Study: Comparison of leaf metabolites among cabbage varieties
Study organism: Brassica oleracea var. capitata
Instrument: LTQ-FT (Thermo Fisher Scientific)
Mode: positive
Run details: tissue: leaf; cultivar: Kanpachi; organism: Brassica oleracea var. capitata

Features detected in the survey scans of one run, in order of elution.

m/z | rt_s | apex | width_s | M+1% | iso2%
810.301 | 137 | 8.4e3 | 16 | 76 | -
819.918 | 137 | 8.1e3 | 31 | - | -
1115.025 | 137 | 7.0e3 | 14 | - | -
1361.714 | 137 | 6.9e3 | 17 | - | -
1279.565 | 137 | 5.7e3 | 16 | - | -
818.436 | 137 | 5.3e3 | 20 | - | -
580.275 | 137 | 4.8e3 | 14 | - | -
821.862 | 145 | 2.1e3 | 22 | - | -
236.184 | 148 | 4.5e4 | 11 | - | -
810.340 | 148 | 2.7e4 | 14 | 79 | -
1080.556 | 148 | 1.1e4 | 9 | - | -
1114.520 | 148 | 5.8e3 | 14 | - | -
1125.617 | 148 | 5.1e3 | 34 | - | -
1118.767 | 148 | 4.4e3 | 10 | - | -
309.986 | 150 | 7.9e3 | 12 | - | -
378.042 | 150 | 6.2e3 | 11 | - | -
1127.695 | 150 | 3.2e3 | 16 | - | -
235.183 | 151 | 2.7e4 | 9 | - | -
312.000 | 151 | 1.0e4 | 11 | - | -
1141.662 | 151 | 5.3e3 | 40 | - | -
1280.560 | 151 | 3.4e3 | 12 | - | -
267.951 | 154 | 3.0e4 | 11 | - | -
1337.882 | 154 | 5.1e3 | 23 | - | -
312.001 | 154 | 4.2e3 | 9 | - | -
1361.645 | 154 | 3.3e3 | 23 | - | -
834.410 | 155 | 2.2e4 | 14 | 33 | -
311.988 | 155 | 1.9e4 | 7 | 16 | -
818.898 | 155 | 1.1e4 | 7 | - | -
267.945 | 155 | 9.8e3 | 7 | - | -
311.004 | 155 | 8.7e3 | 25 | - | -
1080.222 | 155 | 8.5e3 | 19 | - | -
1114.977 | 155 | 5.4e3 | 11 | - | -
265.949 | 155 | 5.1e3 | 7 | - | -
625.256 | 155 | 4.0e3 | 12 | - | -
1123.794 | 155 | 3.8e3 | 21 | - | -
611.311 | 155 | 3.8e3 | 20 | - | -
609.338 | 155 | 3.1e3 | 11 | - | -
1125.545 | 162 | 7.2e3 | 57 | - | -
235.173 | 162 | 6.2e3 | 11 | - | -
810.841 | 163 | 4.0e4 | 7 | - | -
